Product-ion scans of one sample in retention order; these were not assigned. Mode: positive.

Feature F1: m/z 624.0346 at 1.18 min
125.991 5
329.953 6
331.956 7
353.958 5
393.969 6
395.980 6
413.970 6
455.983 7
475.996 7
477.991 8
478.979 5
540.005 16
558.017 5
622.028 100

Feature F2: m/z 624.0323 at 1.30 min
269.939 6
289.948 5
331.955 4
353.953 5
393.973 6
413.976 9
415.975 7
455.985 8
475.997 6
477.986 6
540.007 15
558.014 5
559.034 4
622.029 100

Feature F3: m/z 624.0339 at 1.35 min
267.938 6
291.940 4
311.947 5
331.951 8
351.960 4
373.960 5
393.968 7
455.983 10
475.994 6
477.993 7
540.010 20
558.015 8
622.027 100
624.034 4

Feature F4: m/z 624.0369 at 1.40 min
246.920 4
288.930 4
290.928 4
309.952 5
351.963 5
393.971 5
413.981 5
415.974 6
455.989 4
475.992 6
477.990 4
540.005 18
558.010 5
622.029 100

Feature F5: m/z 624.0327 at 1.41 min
191.960 5
289.944 4
331.946 5
351.962 5
393.974 8
413.980 7
415.978 7
455.983 6
475.991 5
477.988 6
540.002 13
558.012 8
622.029 100
624.035 4

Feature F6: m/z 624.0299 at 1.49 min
413.975 4
415.971 4
455.983 6
475.987 7
477.989 6
540.001 11
558.016 5
622.028 100

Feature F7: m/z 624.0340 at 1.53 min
269.938 5
289.943 4
329.959 4
331.953 11
373.964 6
393.972 6
413.974 7
455.989 8
457.985 4
475.995 4
477.988 12
540.003 9
558.017 7
622.029 100

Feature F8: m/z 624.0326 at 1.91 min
269.938 5
287.942 5
331.955 7
333.950 3
393.971 7
413.973 4
415.974 4
455.991 4
475.991 6
477.993 6
540.004 10
558.019 3
622.029 100
624.029 4

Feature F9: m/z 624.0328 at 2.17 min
267.938 5
289.943 5
331.954 5
351.959 5
353.954 5
393.967 6
415.970 7
455.981 6
477.985 5
540.004 17
541.005 5
558.011 5
622.028 100
622.121 5

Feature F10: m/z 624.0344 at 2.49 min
271.928 4
274.924 4
289.945 4
290.925 9
331.958 4
393.973 8
413.971 4
455.987 4
476.003 5
477.991 5
519.999 4
540.004 17
622.028 100
624.031 4

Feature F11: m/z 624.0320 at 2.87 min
268.982 4
289.943 3
292.932 3
311.954 5
349.957 3
393.970 4
413.975 5
415.974 4
475.987 4
477.985 5
540.004 11
558.025 5
622.029 100
624.028 5

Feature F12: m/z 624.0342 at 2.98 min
475.996 3
540.005 13
541.005 4
558.011 4
622.028 100
624.036 4

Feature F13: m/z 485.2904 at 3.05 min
187.113 29
225.167 24
319.245 40
337.251 52
412.283 56
413.270 23
430.294 71
466.317 100
467.323 24

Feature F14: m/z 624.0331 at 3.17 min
267.936 4
269.934 5
331.954 6
353.954 4
393.974 12
413.973 14
415.973 7
455.985 6
477.982 13
540.007 12
541.010 5
558.016 6
622.028 100
624.038 10

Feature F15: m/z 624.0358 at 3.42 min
245.939 6
287.943 6
289.945 6
333.954 6
352.940 6
393.969 7
413.978 6
415.975 8
477.993 7
540.007 18
541.006 7
558.021 7
622.028 100
624.028 8

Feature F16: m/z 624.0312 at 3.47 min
206.974 7
269.938 9
290.923 5
351.948 4
395.968 4
411.982 6
413.974 6
415.978 6
455.983 4
475.996 7
477.986 6
540.009 15
558.015 8
622.027 100

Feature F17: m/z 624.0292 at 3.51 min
290.926 6
311.945 6
337.096 5
351.962 7
393.977 13
415.971 4
455.990 5
457.981 5
475.995 9
477.991 6
540.004 12
541.010 5
558.015 11
622.027 100

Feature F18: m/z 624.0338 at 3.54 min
186.967 4
290.928 3
331.950 9
352.942 5
393.973 5
413.977 5
415.974 5
455.989 10
475.992 4
477.990 8
540.005 19
541.002 4
602.017 5
622.031 100

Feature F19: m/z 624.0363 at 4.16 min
125.995 6
246.920 6
289.939 5
331.954 8
391.971 5
395.968 6
413.978 8
475.996 12
477.991 10
538.004 6
540.007 9
558.007 8
622.029 100
624.035 6

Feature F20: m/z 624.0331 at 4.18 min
331.951 6
351.955 8
373.965 7
393.968 8
413.976 10
415.973 8
475.992 4
477.989 10
540.002 18
558.023 10
622.028 100

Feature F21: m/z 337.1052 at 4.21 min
335.182 5
337.104 100

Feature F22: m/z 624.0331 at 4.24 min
202.978 6
245.937 8
289.941 4
331.952 6
351.955 5
373.953 4
393.976 6
413.981 5
455.988 7
475.992 12
477.988 14
487.155 6
540.007 18
622.029 100

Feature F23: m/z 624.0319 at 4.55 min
190.033 5
287.949 7
289.946 8
290.927 7
329.967 7
331.951 11
393.972 12
413.981 11
415.971 11
455.993 5
475.992 16
540.005 25
558.008 7
622.031 100

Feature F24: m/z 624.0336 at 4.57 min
289.940 5
329.953 6
331.951 6
333.957 9
351.957 6
393.969 16
394.972 8
413.977 9
415.973 9
455.988 8
477.990 11
540.009 14
622.029 100
624.042 9

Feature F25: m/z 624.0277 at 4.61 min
244.930 5
289.941 6
331.957 7
333.958 6
393.971 9
415.971 5
455.981 7
457.985 13
475.992 7
477.993 11
540.012 11
558.018 6
622.029 100
622.108 7

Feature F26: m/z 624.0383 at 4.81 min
269.936 6
274.933 5
291.935 7
353.955 5
391.978 6
393.971 16
413.977 6
415.973 12
455.978 12
477.988 8
540.011 21
558.020 7
559.019 6
622.029 100

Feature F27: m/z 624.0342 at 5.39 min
168.979 8
208.960 5
245.936 8
248.979 8
289.943 7
331.950 9
415.986 7
455.990 18
475.989 7
477.996 5
540.011 10
558.030 10
622.029 100
624.030 6

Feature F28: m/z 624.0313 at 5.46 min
274.934 8
329.961 6
331.959 11
373.957 12
393.969 17
394.024 5
475.998 8
477.991 10
540.011 14
622.030 100
624.038 7

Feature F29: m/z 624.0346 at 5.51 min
269.933 6
289.946 6
333.941 5
349.978 5
351.958 12
393.976 7
413.974 9
415.974 7
455.987 7
475.990 6
540.005 9
558.021 7
622.029 100
624.030 5

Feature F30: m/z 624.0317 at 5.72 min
289.944 6
331.965 3
351.961 4
395.960 5
413.979 5
455.983 4
475.994 5
477.990 4
540.009 11
558.008 4
622.029 100

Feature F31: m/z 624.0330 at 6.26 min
247.925 5
248.918 6
289.950 11
351.959 5
373.964 7
393.968 11
477.988 7
540.008 19
540.072 8
558.015 9
622.029 100

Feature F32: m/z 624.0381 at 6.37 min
247.937 5
248.983 5
287.941 6
331.955 6
393.975 6
395.978 11
415.969 11
455.991 7
475.999 7
477.995 12
540.002 17
558.018 6
622.033 100
624.029 6

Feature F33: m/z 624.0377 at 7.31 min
393.974 5
413.987 5
478.985 4
540.004 10
558.011 4
622.028 100
624.035 5

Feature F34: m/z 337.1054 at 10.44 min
321.322 5
335.220 7
337.105 100

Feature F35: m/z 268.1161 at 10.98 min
100.073 5
101.062 18
168.081 10
172.097 87
173.101 5
186.112 100
187.115 24
194.084 6
268.114 50

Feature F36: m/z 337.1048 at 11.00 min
172.091 5
254.163 7
335.221 5
337.105 100

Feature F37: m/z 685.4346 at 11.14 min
552.338 6
685.434 100

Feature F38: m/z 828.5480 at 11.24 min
124.087 13
148.086 12
162.101 6
163.099 8
164.116 14
165.112 78
166.097 100
167.100 18
168.108 9
169.106 8
685.430 15
686.449 6
826.690 5

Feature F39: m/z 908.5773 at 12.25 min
537.249 7
538.254 14
539.258 8
566.246 8
608.258 7
625.264 21
626.268 36
627.271 12
886.555 10
887.557 7
903.564 8
904.566 100
905.570 62
906.574 18

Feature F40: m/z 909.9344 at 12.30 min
538.253 10
539.256 14
540.260 10
567.251 10
625.263 8
626.267 28
627.273 25
628.274 18
887.551 10
888.560 9
904.570 9
905.570 100
906.571 68
907.579 15

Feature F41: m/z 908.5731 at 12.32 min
537.250 5
538.256 10
539.261 8
565.245 5
566.248 7
608.259 5
625.265 18
626.270 31
627.273 11
886.557 8
903.564 7
904.569 100
905.571 65
906.571 15

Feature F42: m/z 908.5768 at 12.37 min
538.254 12
539.260 8
565.243 4
566.248 8
608.259 5
625.265 19
626.268 33
627.271 12
886.556 7
887.558 5
903.562 6
904.567 100
905.569 65
906.570 17

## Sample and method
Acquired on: maXis
Run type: blank
Dataset: Cyanobacteria Plate 32 33 34
Keywords: cyanobacterial extracts
